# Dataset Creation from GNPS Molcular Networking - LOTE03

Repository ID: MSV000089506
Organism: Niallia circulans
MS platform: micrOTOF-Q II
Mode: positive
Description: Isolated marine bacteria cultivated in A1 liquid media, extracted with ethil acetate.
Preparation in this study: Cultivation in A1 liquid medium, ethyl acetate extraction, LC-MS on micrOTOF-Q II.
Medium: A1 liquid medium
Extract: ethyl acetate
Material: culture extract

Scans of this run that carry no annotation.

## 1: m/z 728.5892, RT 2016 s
strong (>30%): 711.5797 728.5887
medium (5-30%): 117.0790 285.2667 287.2555 302.7306 309.2438 310.1912 313.2049 329.2960 330.2360 345.3258 403.3474 404.3641 519.4196 537.9183 712.5599 725.4325

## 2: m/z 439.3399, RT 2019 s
strong (>30%): 439.3456
medium (5-30%): 119.0872 285.1124 405.4267 421.3940 436.4322 437.3331
weak (<5%): 104.1218 359.7073 385.3533 434.8656 437.8265

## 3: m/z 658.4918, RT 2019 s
strong (>30%): 101.0566 269.2059 276.2109 283.1815 284.1962 320.2200 361.2837 365.2925 407.3245 413.3294 459.2776 460.2978 473.3224 477.2533 540.4625 640.5056 641.4946 656.5461

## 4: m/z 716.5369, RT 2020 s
strong (>30%): 115.0724 308.2323 313.2470 319.7490 341.3418 345.2133 348.2333 371.2466 386.7734 407.2917 429.2816 438.4013 443.2977 465.3654 511.3191 658.5510 697.5154 714.5936

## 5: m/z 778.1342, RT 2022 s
strong (>30%): 341.3328 342.3434 399.3819
medium (5-30%): 139.0602 283.2901 309.2794 349.2581 353.3211 358.2855 370.3740 378.2210 400.3741 457.4537 487.3739 506.3012 547.3362 555.5715 726.1993

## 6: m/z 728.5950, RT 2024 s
strong (>30%): 728.5905
medium (5-30%): 285.2748 287.2550 291.2204 329.3046 345.2844 363.2556 711.5666
weak (<5%): 367.2398 369.3596 461.3830 479.4007 542.3638 597.3968 712.5822 713.6072 725.5608 726.5539

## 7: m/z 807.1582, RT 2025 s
strong (>30%): 311.3317 341.3379 399.3625
medium (5-30%): 177.1492 293.2097 336.2898 342.3391 343.3534 369.3659 400.3758 411.8530 441.3573 479.3896 483.3639 515.4716 538.4365 541.4628 714.4899

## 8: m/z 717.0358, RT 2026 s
strong (>30%): 117.0830 274.2403 283.3032 291.2138 292.2853 293.2200 328.7517 341.3329 399.3867 407.3102 414.3154 457.4477 465.3305 486.4046 623.3915 667.7394 680.5034 714.5142

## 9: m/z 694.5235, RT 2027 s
strong (>30%): 115.0736 233.1801 269.2332 284.2762 291.2527 293.3251 311.2930 354.2343 407.3105 424.3495 463.2983 465.3456 523.3796 545.3566 597.3441 640.5186 678.6224 692.5363

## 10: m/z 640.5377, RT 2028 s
strong (>30%): 315.2806 316.3034 373.3257 447.2433 450.4356 562.8945 563.4503 623.5222 638.5190
medium (5-30%): 97.0601 102.1199 299.3102 339.3508 399.2231 406.0590 435.2716 460.3174 627.4687

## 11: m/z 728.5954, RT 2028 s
strong (>30%): 728.5868
medium (5-30%): 285.2850 287.2520 329.2773 330.2983 345.2858 461.3835 479.3964 711.5627 712.5774 726.5601
weak (<5%): 303.2525 316.7183 329.3623 349.2825 369.3764 480.3866 487.2964

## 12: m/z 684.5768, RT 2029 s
strong (>30%): 301.1700 316.7194 329.0401 329.3008 341.3351 435.3736 447.3086 505.3691 667.5159 668.5385
medium (5-30%): 283.1715 285.2612 301.2553 302.2924 461.2748 475.3971 494.4698 629.1955

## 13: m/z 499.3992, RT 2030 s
strong (>30%): 499.3961
weak (<5%): 91.0516 101.0984 105.0697 110.0506 113.0926 147.1097 273.1404 283.1887 291.2310 370.2307 451.3710 452.4185 466.4312 484.4085 484.5461 497.4112 497.6510

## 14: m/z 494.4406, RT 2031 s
strong (>30%): 285.2809 343.3249
medium (5-30%): 113.1218 126.1303 248.1833 286.2859 299.2858 334.2209 343.1551 358.1165 361.3396 366.3200 382.2289 419.3710 439.3979 477.4081 478.3973 491.4382

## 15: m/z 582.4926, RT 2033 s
strong (>30%): 301.2711 582.4858
medium (5-30%): 285.2773 302.2744 319.2819 359.3185 371.2230
weak (<5%): 99.0401 109.1103 133.0835 214.2513 248.2885 268.1734 283.2758 360.3530 559.5614 565.3320 566.4491

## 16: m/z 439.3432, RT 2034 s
strong (>30%): 95.0871 259.1464 262.0925 272.2629 321.1819 393.3467 421.3408 422.3703 425.3542 436.9661 437.2911 437.4353
medium (5-30%): 356.2980

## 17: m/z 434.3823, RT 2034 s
strong (>30%): 255.2326 271.2649
medium (5-30%): 89.0552 98.0976 152.8928 255.7631 256.1039 256.2475 256.9607 257.2194 281.1644 309.2330 312.2546 329.2789 347.2987 361.4482 419.3004 432.3380

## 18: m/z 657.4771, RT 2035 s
strong (>30%): 101.0591 459.2824 641.5051
medium (5-30%): 102.0652 291.6975 293.1607 324.2151 391.2898 403.2101 460.2922 472.3228 507.3651 549.2643 598.4565 639.4839 642.5025 655.5475 657.4856

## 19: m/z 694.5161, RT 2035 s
strong (>30%): 115.0746 117.0851 283.2622 291.2121 292.2221 309.2640 311.3099 349.2613 369.3678 389.2426 407.3128 465.3254 523.3859 600.3973 691.4898 692.5994
medium (5-30%): 424.3069 466.3870

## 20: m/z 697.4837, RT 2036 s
strong (>30%): 117.0850 311.3027 349.2301 350.2542 407.2932 465.3475 695.6324
medium (5-30%): 97.9066 141.1706 292.2116 320.7374 351.2784 367.2688 415.2440 429.3638 447.9163 621.4123 695.4639

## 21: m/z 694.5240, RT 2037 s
strong (>30%): 117.0870 291.2192 349.2666 369.3797 407.2934 408.3026 692.6048
medium (5-30%): 289.1670 299.7197 309.2816 311.2968 350.2863 425.2986 465.3429 466.3212 581.4268 679.5300 691.4851

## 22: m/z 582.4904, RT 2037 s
strong (>30%): 301.2710 359.3155 582.4968
medium (5-30%): 131.0753 298.3012 302.2766 327.2256 360.3125 365.3221 371.2289 449.2138 561.4436 567.4465 579.5200 580.3868 580.5670
weak (<5%): 123.8739 371.0597

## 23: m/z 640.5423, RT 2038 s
strong (>30%): 285.2782 315.2921 623.5123 624.5077
medium (5-30%): 208.8179 273.1746 284.2774 286.2615 311.2916 316.3215 339.3401 373.3281 417.2437 431.3820 433.3488 622.4857 625.5114 638.5073

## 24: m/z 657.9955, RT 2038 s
strong (>30%): 101.0541 102.0598 107.0808 117.0807 353.2028 429.2831 449.3695 459.2852 641.4731 655.5396
medium (5-30%): 333.2346 338.2281 350.7398 353.7358 391.2704 397.2364 530.3476 640.4799

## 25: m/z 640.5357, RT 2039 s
strong (>30%): 285.2740 315.2935 339.3240 373.3268 623.5119 640.5349
medium (5-30%): 291.2051 316.3007 329.2925 340.3482 343.3126 374.3262 391.3582 431.3717 464.3950 565.4429 624.5200 638.5701

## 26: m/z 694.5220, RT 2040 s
strong (>30%): 117.0873 262.2040 291.2213 309.2661 311.3098 349.2514 369.3705 371.2511 389.2565 407.2971 465.3436 483.3393 487.3035 598.4626 692.5818
medium (5-30%): 312.3404 366.2700 464.2800

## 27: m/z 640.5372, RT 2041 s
strong (>30%): 285.2648 315.2939 316.2964 623.4985 640.5334
medium (5-30%): 329.3081 330.2944 339.3322 373.3444 374.3224 431.3685 432.3729 449.3811 467.3744 622.4698 624.5459 625.5507 638.6242

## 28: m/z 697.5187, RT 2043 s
strong (>30%): 262.1874 291.2088 292.2237 309.2899 311.3071 313.1883 349.2430 350.2598 369.3729 407.3082 465.3389 523.3970
medium (5-30%): 175.1181 370.3646 371.2312 390.2841 559.3538 679.4537

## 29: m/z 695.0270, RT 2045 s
strong (>30%): 117.0895 291.2087 311.3242 349.2513 369.3676 389.2369 407.3053 408.3181 692.6068
medium (5-30%): 262.1975 273.6973 292.2250 308.2407 309.2685 465.3399 483.3305 540.4100 677.4535

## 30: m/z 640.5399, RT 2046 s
strong (>30%): 285.2776 315.2827 316.2920 431.3568 623.5115
medium (5-30%): 258.1735 329.2983 331.1653 333.3061 352.1869 367.1945 373.3152 391.3372 392.3399 489.4096 490.4243 624.5226 638.5237
